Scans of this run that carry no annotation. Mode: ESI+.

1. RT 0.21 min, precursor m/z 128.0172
128.018; 999 | 110.006; 416 | 84.956; 207 | 86.989; 170 | 104.999; 100 | 111.009; 80 | 112.067; 73 | 118.939; 58 | 83.030; 56 | 84.078; 51 | 88.946; 49 | 96.988; 49 | 119.027; 44 | 83.016; 41

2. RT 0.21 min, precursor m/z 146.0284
130.082; 999 | 130.048; 457 | 84.079; 419 | 111.090; 188 | 84.060; 166 | 121.962; 156 | 124.011; 156 | 128.010; 156 | 128.949; 145 | 84.042; 118 | 113.056; 107 | 131.052; 107 | 101.074; 97 | 81.033; 91 | 117.948; 91

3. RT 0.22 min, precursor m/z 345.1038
264.077; 999 | 183.048; 358 | 145.050; 317 | 265.083; 269 | 127.040; 251 | 163.066; 224 | 245.052; 200 | 153.041; 179 | 255.070; 165 | 166.055; 138 | 203.042; 138 | 162.049; 134 | 97.024; 131 | 146.051; 124 | 234.064; 124 | 283.131; 114 | 180.989; 110 | 276.074; 110 | 184.050; 107 | 248.049; 103 | 91.037; 100 | 165.038; 100 | 197.029; 100 | 174.006; 96 | 186.019; 96 | 199.028; 90 | 243.027; 90 | 270.286; 90

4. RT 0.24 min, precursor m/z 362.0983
203.051; 999 | 281.069; 626 | 145.047; 621 | 185.041; 539 | 272.066; 467 | 191.038; 398 | 192.057; 320 | 200.042; 284 | 163.059; 276 | 127.036; 207 | 263.058; 191 | 273.082; 173 | 85.021; 140 | 183.054; 102 | 279.040; 100 | 199.999; 99 | 245.050; 84 | 128.043; 82 | 274.082; 80 | 146.055; 79 | 209.046; 77 | 261.032; 76 | 243.022; 74 | 164.067; 72 | 264.067; 72 | 87.038; 69 | 216.105; 62 | 249.027; 61

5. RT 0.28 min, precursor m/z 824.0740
644.007; 999 | 203.054; 968 | 645.012; 344 | 725.263; 115 | 339.124; 98 | 365.121; 98 | 571.977; 98 | 479.049; 95 | 419.510; 87 | 380.056; 84 | 591.941; 84 | 515.123; 81 | 437.062; 70 | 609.083; 70 | 723.028; 70 | 275.036; 67 | 733.864; 67 | 525.141; 64 | 590.547; 64 | 269.213; 62 | 483.065; 62 | 553.049; 59 | 695.170; 59 | 338.086; 56 | 499.165; 56 | 619.932; 56 | 636.568; 56 | 738.735; 56

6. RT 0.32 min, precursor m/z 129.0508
129.050; 999 | 84.043; 135 | 119.017; 41 | 112.083; 29 | 111.019; 28

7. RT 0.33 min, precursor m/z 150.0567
104.050; 999 | 150.055; 801 | 105.033; 183 | 131.056; 127 | 131.948; 122 | 74.972; 103 | 128.015; 103 | 137.025; 103

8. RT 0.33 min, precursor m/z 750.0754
129.050; 999 | 130.053; 117 | 586.066; 101 | 518.927; 79 | 365.114; 70 | 448.029; 63 | 644.002; 63 | 623.062; 59 | 204.068; 54 | 402.131; 54 | 406.952; 54 | 495.037; 54 | 360.186; 47 | 551.933; 47 | 131.055; 43 | 314.084; 43 | 531.053; 43 | 533.132; 43 | 404.167; 40 | 493.957; 40 | 615.997; 40 | 685.961; 38 | 317.063; 36 | 502.817; 36 | 629.178; 36 | 645.006; 36 | 715.183; 36

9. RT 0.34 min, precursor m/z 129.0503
129.049; 999 | 84.039; 761 | 106.961; 42 | 78.996; 39 | 111.037; 37

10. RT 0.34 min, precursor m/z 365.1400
365.136; 999 | 203.053; 52 | 130.067; 50 | 136.983; 41 | 240.735; 38 | 165.988; 33 | 166.057; 33 | 167.995; 33 | 255.028; 33 | 264.133; 33 | 305.178; 33 | 152.989; 30 | 115.105; 26 | 271.964; 26 | 189.052; 24 | 306.946; 24 | 165.058; 23 | 186.001; 23 | 187.093; 23 | 336.884; 23 | 153.040; 21 | 352.085; 21

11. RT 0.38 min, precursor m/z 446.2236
132.100; 999 | 133.104; 132 | 86.093; 117 | 192.989; 111 | 443.330; 95 | 109.025; 92 | 365.077; 92 | 444.328; 92 | 163.070; 89 | 314.949; 89 | 319.089; 80 | 87.099; 77 | 347.044; 74 | 149.012; 71 | 338.115; 65 | 263.098; 61 | 149.061; 58 | 289.927; 58 | 402.163; 55 | 344.913; 52 | 151.038; 49 | 275.992; 49 | 414.156; 49

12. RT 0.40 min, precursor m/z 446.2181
132.100; 999 | 86.091; 198 | 149.065; 117 | 152.050; 62 | 341.952; 58 | 315.169; 57 | 228.024; 51 | 337.093; 49 | 368.051; 49 | 233.095; 47 | 312.992; 45 | 158.100; 40 | 133.111; 38 | 257.119; 38 | 401.077; 38 | 405.216; 36 | 263.041; 34 | 266.065; 34

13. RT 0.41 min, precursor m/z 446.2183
132.101; 999 | 86.093; 194 | 133.109; 169 | 149.058; 134 | 230.096; 106 | 365.854; 84 | 152.054; 81 | 243.019; 78 | 348.047; 72 | 365.960; 72 | 214.986; 69 | 401.251; 69 | 217.016; 66 | 315.274; 66 | 389.170; 66 | 413.205; 66 | 338.113; 62 | 338.214; 62 | 333.980; 59 | 301.930; 53

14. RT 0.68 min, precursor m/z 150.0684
105.029; 999 | 132.003; 749 | 131.929; 485 | 81.032; 426 | 140.040; 426 | 99.001; 367 | 141.951; 338 | 110.007; 264 | 106.034; 250

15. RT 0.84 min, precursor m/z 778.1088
157.083; 999 | 158.084; 226 | 396.751; 123 | 735.990; 81 | 488.903; 75 | 245.066; 64 | 520.150; 61 | 535.134; 61 | 652.803; 61 | 220.963; 59 | 503.848; 50 | 599.430; 50 | 157.046; 47 | 623.825; 47 | 762.964; 47 | 767.953; 47 | 424.687; 45 | 470.893; 45 | 542.568; 45 | 588.103; 45

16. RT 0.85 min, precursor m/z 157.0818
157.081; 999 | 125.000; 154 | 128.952; 154 | 106.988; 138 | 155.050; 94 | 142.982; 89 | 97.006; 78 | 102.952; 52

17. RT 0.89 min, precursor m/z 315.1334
149.059; 999 | 150.063; 145 | 105.031; 121 | 150.046; 43 | 106.034; 40 | 84.040; 36 | 267.947; 35 | 297.228; 34

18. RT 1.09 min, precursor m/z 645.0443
337.106; 999 | 641.502; 652 | 491.784; 444 | 454.287; 388 | 267.062; 375 | 429.084; 347 | 536.999; 347 | 538.066; 333 | 564.885; 333 | 622.035; 319 | 562.757; 305 | 379.038; 277 | 543.093; 277 | 628.113; 277 | 149.061; 264 | 336.979; 264 | 643.275; 250 | 266.977; 236 | 546.826; 236 | 626.015; 236 | 417.958; 222 | 597.318; 222

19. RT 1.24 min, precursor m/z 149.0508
105.031; 999 | 97.063; 345

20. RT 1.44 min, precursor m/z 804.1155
183.099; 999 | 644.013; 303 | 184.102; 214 | 183.073; 107 | 323.090; 89 | 622.537; 78 | 560.925; 76 | 356.935; 68 | 585.353; 68 | 183.150; 65 | 388.933; 65 | 520.941; 65 | 554.915; 65 | 581.530; 57 | 675.901; 55 | 607.270; 47 | 705.992; 42

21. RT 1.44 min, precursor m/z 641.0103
602.019; 999 | 183.100; 717 | 337.089; 652 | 405.003; 608 | 415.959; 608 | 372.033; 586 | 559.582; 543 | 622.928; 543 | 474.802; 521 | 602.168; 478 | 365.119; 456 | 622.041; 456 | 449.510; 434 | 491.422; 434 | 557.425; 434 | 336.876; 391 | 515.551; 391 | 328.054; 369 | 382.834; 369 | 450.924; 369 | 488.967; 369 | 490.816; 369 | 641.013; 369 | 338.981; 348 | 534.871; 348

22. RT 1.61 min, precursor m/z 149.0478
105.031; 999 | 138.559; 426 | 130.965; 207

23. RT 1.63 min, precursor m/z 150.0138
105.032; 999 | 107.949; 452 | 99.004; 342

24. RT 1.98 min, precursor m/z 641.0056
640.999; 999 | 413.105; 364 | 548.985; 327 | 381.035; 308 | 548.552; 308 | 517.679; 299 | 365.960; 233 | 505.938; 233 | 515.807; 215 | 602.016; 215 | 559.453; 205 | 279.105; 196 | 539.976; 177 | 371.086; 168 | 528.894; 168 | 222.937; 149 | 399.065; 149 | 440.774; 149

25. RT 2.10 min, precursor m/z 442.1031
291.089; 999 | 292.089; 477 | 173.015; 431 | 309.038; 394 | 329.041; 385 | 165.053; 266 | 347.044; 257 | 365.055; 257 | 123.048; 247 | 269.021; 238 | 280.023; 229 | 327.030; 220 | 115.072; 211 | 291.127; 211 | 414.088; 202 | 263.091; 192 | 310.046; 192 | 337.111; 192 | 339.042; 183 | 162.022; 174 | 222.990; 174 | 293.063; 165 | 359.240; 165 | 381.956; 165 | 303.074; 156 | 366.059; 156 | 439.840; 147

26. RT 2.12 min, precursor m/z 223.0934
223.096; 999 | 198.957; 154 | 182.987; 106 | 105.029; 102 | 163.068; 96 | 181.983; 90 | 165.051; 64 | 215.031; 61

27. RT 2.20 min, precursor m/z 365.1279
243.099; 999 | 334.097; 576 | 296.049; 559 | 347.166; 542 | 355.665; 542 | 193.969; 525 | 363.294; 491 | 267.057; 474 | 167.059; 423 | 199.030; 423 | 363.145; 406 | 202.105; 356 | 227.083; 356 | 207.054; 339 | 339.228; 339 | 201.124; 288 | 303.062; 288

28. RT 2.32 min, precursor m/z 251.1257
251.125; 999 | 205.068; 47 | 186.011; 44 | 164.930; 43 | 173.048; 43 | 160.990; 36 | 191.085; 34 | 114.959; 33 | 176.979; 32 | 198.056; 30 | 201.077; 30 | 249.141; 30 | 151.147; 29 | 208.954; 29 | 95.047; 27 | 221.112; 27 | 227.017; 27 | 175.037; 26 | 197.017; 26 | 208.900; 23

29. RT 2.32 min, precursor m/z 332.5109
149.059; 999 | 150.059; 290 | 86.094; 142 | 247.058; 102 | 253.051; 102 | 265.106; 99 | 267.052; 99 | 312.016; 99 | 304.139; 96 | 149.037; 92 | 151.062; 92 | 149.979; 89 | 261.089; 89 | 195.111; 86 | 270.923; 86 | 229.155; 82 | 202.132; 79 | 159.096; 69 | 136.071; 66 | 266.025; 66 | 293.061; 66 | 183.104; 59 | 163.036; 56 | 129.099; 53 | 198.968; 53 | 260.904; 53

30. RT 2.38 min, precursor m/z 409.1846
409.189; 999 | 407.189; 430 | 403.873; 143 | 291.121; 116 | 226.055; 112 | 129.095; 99 | 283.113; 99 | 209.909; 89 | 235.149; 89 | 191.081; 82 | 295.144; 82 | 299.894; 78 | 355.170; 75 | 371.141; 72 | 124.037; 68 | 357.082; 68 | 372.081; 68 | 186.126; 65 | 241.023; 65 | 194.967; 61 | 203.051; 61 | 276.975; 61 | 183.020; 58 | 352.860; 58 | 407.249; 58 | 336.046; 55

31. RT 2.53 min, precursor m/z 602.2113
249.112; 999 | 602.211; 606 | 267.125; 216 | 521.181; 210 | 250.113; 142 | 521.690; 112 | 251.125; 89 | 268.126; 82 | 187.073; 61 | 338.110; 58 | 495.159; 53 | 522.187; 52 | 167.068; 43 | 219.103; 40 | 366.139; 33 | 237.115; 31 | 440.168; 30

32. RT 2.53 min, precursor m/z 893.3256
602.212; 999 | 602.714; 599 | 603.217; 235 | 605.225; 235 | 249.111; 208 | 603.723; 120 | 521.184; 107 | 521.698; 95 | 893.328; 94 | 639.190; 87 | 320.107; 74 | 267.125; 71 | 219.097; 66 | 606.229; 61 | 719.169; 43 | 575.224; 42 | 604.724; 40 | 204.078; 37 | 594.373; 36 | 513.174; 35 | 604.202; 35 | 440.657; 34 | 493.149; 34 | 575.017; 34 | 587.234; 34 | 640.202; 34 | 602.803; 33 | 266.077; 32

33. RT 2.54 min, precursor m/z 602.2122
249.110; 999 | 602.215; 368 | 250.113; 185 | 267.123; 164 | 320.105; 161 | 337.106; 159 | 521.181; 135 | 187.074; 125 | 521.670; 80 | 268.130; 74 | 251.129; 72 | 177.012; 60 | 300.140; 60 | 338.072; 60 | 301.107; 58 | 397.124; 58 | 389.266; 55 | 558.623; 53 | 201.089; 51 | 355.650; 51 | 373.084; 51 | 338.107; 46 | 473.380; 46 | 522.693; 46 | 528.584; 46 | 560.162; 46 | 182.094; 44 | 257.142; 44

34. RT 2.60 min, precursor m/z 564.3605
337.104; 999 | 564.365; 606 | 547.322; 410 | 177.106; 253 | 390.838; 241 | 548.330; 236 | 223.108; 213 | 221.144; 202 | 133.088; 196 | 304.994; 196 | 388.191; 196 | 454.155; 185 | 488.928; 185 | 89.053; 168 | 407.050; 168 | 506.857; 163 | 516.063; 163 | 484.221; 157 | 338.081; 152 | 549.337; 152 | 173.078; 146 | 283.066; 146 | 336.106; 140 | 419.089; 135 | 178.116; 129 | 251.124; 129 | 261.109; 129 | 339.120; 129

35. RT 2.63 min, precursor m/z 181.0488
181.051; 999 | 104.980; 101 | 143.056; 85 | 159.966; 71 | 169.082; 71 | 144.061; 68 | 176.971; 63 | 142.023; 60 | 160.055; 60 | 140.950; 55 | 126.022; 49

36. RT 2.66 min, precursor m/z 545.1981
337.107; 999 | 545.202; 679 | 233.075; 232 | 404.096; 232 | 327.178; 211 | 282.089; 201 | 365.234; 175 | 166.089; 160 | 536.601; 160 | 294.129; 155 | 543.203; 149 | 315.085; 144 | 374.786; 134 | 311.049; 129 | 543.274; 129 | 139.112; 124 | 308.953; 118 | 503.264; 118 | 542.202; 118 | 268.128; 113 | 353.040; 113 | 408.671; 113 | 283.166; 108 | 407.978; 108 | 136.073; 103 | 151.071; 103 | 235.055; 103 | 365.127; 103

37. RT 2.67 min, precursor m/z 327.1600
137.057; 999 | 327.163; 568 | 163.074; 537 | 133.062; 352 | 295.135; 346 | 296.139; 291 | 325.172; 178 | 325.208; 164 | 157.060; 157 | 282.093; 127 | 94.041; 120 | 252.101; 116 | 145.063; 113 | 211.098; 113 | 264.100; 103 | 291.179; 103 | 292.103; 103 | 192.830; 99 | 89.055; 96 | 138.059; 96 | 235.087; 96 | 291.095; 92 | 134.062; 89 | 271.104; 89 | 189.105; 86 | 231.077; 86 | 263.105; 86 | 286.882; 86

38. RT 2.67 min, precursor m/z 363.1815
137.060; 999 | 163.073; 313 | 328.166; 313 | 295.135; 242 | 147.082; 235 | 327.172; 235 | 138.067; 209 | 341.054; 209 | 341.083; 209 | 133.061; 196 | 169.069; 176 | 251.032; 176 | 282.170; 170 | 326.922; 170 | 123.037; 163 | 286.230; 163 | 336.969; 163 | 129.102; 150 | 169.009; 150 | 214.917; 150 | 316.828; 150 | 177.096; 144 | 224.086; 144 | 307.147; 144 | 338.898; 144 | 197.047; 137 | 203.108; 137 | 195.128; 131

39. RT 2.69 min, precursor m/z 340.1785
338.109; 999 | 340.178; 526 | 163.075; 264 | 297.097; 125 | 267.092; 116 | 167.070; 107 | 216.070; 97 | 237.078; 97 | 252.083; 97 | 195.052; 93 | 325.896; 86 | 327.160; 70 | 181.084; 67 | 206.086; 67 | 209.114; 67 | 246.053; 67 | 252.023; 67 | 288.106; 67 | 338.162; 67 | 338.050; 63 | 217.074; 60 | 282.185; 56 | 98.972; 53 | 205.032; 53 | 310.110; 53 | 280.993; 51 | 297.039; 51 | 177.985; 49

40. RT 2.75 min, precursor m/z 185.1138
185.114; 999 | 163.113; 151 | 142.957; 119 | 75.022; 94 | 113.959; 83 | 128.002; 61 | 159.968; 61 | 105.030; 52 | 145.102; 49 | 163.939; 49 | 163.971; 47 | 128.949; 43 | 167.100; 43 | 143.083; 40 | 168.146; 40 | 133.979; 38 | 115.962; 34 | 137.050; 32 | 171.056; 29 | 181.123; 29

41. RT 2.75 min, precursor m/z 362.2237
102.064; 999 | 223.132; 605 | 89.055; 563 | 177.110; 535 | 326.098; 464 | 134.086; 436 | 80.050; 422 | 199.026; 408 | 268.104; 394 | 133.084; 380 | 142.090; 352 | 163.086; 352 | 247.023; 338 | 146.093; 324 | 217.983; 324 | 164.073; 281 | 265.085; 281 | 306.980; 281 | 239.149; 253 | 337.033; 253 | 163.064; 239 | 212.845; 239 | 334.966; 239 | 360.182; 225

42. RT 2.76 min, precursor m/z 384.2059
384.202; 999 | 188.104; 70 | 125.060; 68 | 321.015; 66 | 382.699; 66 | 116.997; 60 | 297.034; 58 | 382.014; 56 | 133.096; 52 | 310.069; 52 | 132.073; 50 | 259.090; 50 | 193.159; 48 | 219.095; 48 | 349.865; 48 | 234.928; 46 | 381.698; 46 | 382.144; 46 | 280.002; 44 | 331.212; 44 | 345.062; 44 | 121.082; 41 | 263.081; 41 | 302.017; 41 | 320.088; 39 | 245.171; 37 | 335.681; 37 | 118.082; 35

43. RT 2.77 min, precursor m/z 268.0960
249.111; 999 | 268.097; 832 | 189.091; 366 | 250.115; 308 | 128.069; 283 | 177.040; 266 | 105.027; 250 | 135.076; 241 | 107.048; 233 | 207.038; 208 | 215.932; 208 | 208.095; 200 | 244.878; 200 | 224.079; 183 | 219.102; 175 | 220.049; 175 | 116.993; 166 | 250.150; 150

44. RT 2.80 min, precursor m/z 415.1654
415.165; 999 | 263.082; 510 | 245.067; 427 | 227.058; 243 | 264.084; 69 | 246.074; 64 | 291.069; 52 | 149.056; 49 | 193.079; 48 | 156.994; 44 | 144.080; 41 | 170.090; 40 | 261.062; 40 | 314.144; 40 | 413.197; 40 | 155.024; 37 | 164.047; 37 | 227.090; 37 | 244.822; 37 | 166.090; 35 | 171.038; 35 | 225.143; 35 | 209.087; 34 | 245.038; 32 | 413.144; 32 | 109.061; 31 | 373.142; 31 | 139.072; 30

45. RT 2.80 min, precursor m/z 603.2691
415.165; 999 | 416.167; 217 | 245.071; 160 | 263.080; 156 | 227.058; 100 | 433.172; 49 | 209.048; 45 | 228.051; 34 | 506.195; 31 | 503.071; 30

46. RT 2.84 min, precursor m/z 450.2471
450.244; 999 | 447.745; 125 | 188.105; 64 | 348.111; 51 | 442.040; 51 | 248.924; 50 | 232.137; 47 | 152.025; 46 | 210.114; 43 | 385.163; 43 | 425.214; 43 | 447.277; 43 | 242.988; 41 | 89.048; 40 | 143.097; 37 | 334.098; 34 | 385.078; 34 | 180.058; 33 | 434.115; 33 | 391.140; 31 | 389.077; 30 | 172.119; 28 | 191.979; 28 | 219.026; 28 | 333.958; 28 | 353.106; 28 | 372.990; 28 | 87.042; 27

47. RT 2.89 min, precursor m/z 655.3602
337.103; 999 | 338.109; 907 | 655.353; 719 | 339.107; 263 | 343.203; 115 | 236.147; 110 | 652.350; 107 | 597.304; 98 | 203.102; 95 | 486.305; 95 | 517.107; 95 | 365.019; 90 | 367.196; 90 | 373.220; 90 | 221.128; 87 | 147.086; 84 | 401.198; 84 | 533.938; 84 | 653.246; 84 | 194.127; 81 | 261.079; 81 | 279.141; 81 | 548.465; 81 | 598.609; 81 | 243.112; 78 | 415.236; 78 | 456.150; 78 | 536.238; 78

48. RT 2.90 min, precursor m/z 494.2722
494.270; 999 | 151.038; 119 | 295.093; 92 | 89.059; 75 | 337.102; 57 | 328.975; 55 | 133.083; 53 | 402.003; 50 | 370.096; 48 | 386.126; 48 | 448.196; 45 | 219.147; 43 | 467.169; 43 | 491.798; 43 | 87.039; 42 | 169.045; 42 | 218.134; 42 | 290.990; 42 | 184.072; 40 | 255.006; 40 | 347.059; 40 | 175.096; 38 | 330.158; 38 | 337.039; 38 | 85.063; 37 | 313.082; 37 | 133.018; 35 | 457.985; 35

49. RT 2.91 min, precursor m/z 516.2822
516.286; 999 | 513.778; 112 | 513.273; 60 | 505.299; 56 | 514.295; 55 | 233.080; 54 | 513.234; 51 | 473.073; 42 | 144.075; 40 | 209.155; 38 | 497.211; 38 | 185.107; 37 | 364.205; 37 | 293.049; 35 | 307.162; 35 | 289.181; 33 | 506.321; 33 | 472.198; 32 | 236.014; 30 | 239.046; 30 | 276.155; 30 | 312.189; 29 | 366.138; 29 | 291.130; 28 | 383.858; 28 | 393.217; 28 | 436.017; 28 | 494.556; 28

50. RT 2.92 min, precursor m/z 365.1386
365.139; 999 | 363.178; 114 | 270.112; 71 | 173.002; 67 | 251.125; 65 | 185.079; 61 | 99.042; 58 | 194.041; 58 | 349.199; 58 | 159.077; 52 | 317.890; 50 | 177.107; 48 | 285.058; 48 | 205.086; 47 | 171.062; 45 | 249.043; 41 | 251.764; 39 | 320.054; 39 | 288.908; 37 | 233.079; 35 | 348.146; 35 | 214.134; 34 | 302.019; 32 | 121.066; 30

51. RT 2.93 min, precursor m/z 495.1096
303.031; 999 | 459.134; 756 | 267.054; 559 | 305.028; 444 | 285.024; 338 | 285.064; 324 | 460.143; 252 | 304.033; 219 | 249.046; 177 | 495.109; 144 | 197.011; 134 | 301.097; 133 | 178.997; 128 | 311.084; 120 | 268.060; 109 | 287.013; 108 | 493.173; 91 | 283.083; 84 | 306.027; 80 | 215.025; 78 | 302.108; 62 | 149.058; 60 | 267.092; 59 | 160.990; 58 | 304.077; 49 | 286.107; 48 | 286.023; 46 | 177.109; 43

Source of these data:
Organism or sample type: Homo sapiens
MS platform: maXis
Study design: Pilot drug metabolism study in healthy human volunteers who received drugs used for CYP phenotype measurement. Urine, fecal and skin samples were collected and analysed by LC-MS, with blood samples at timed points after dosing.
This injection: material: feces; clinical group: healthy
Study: DrugMetabolism
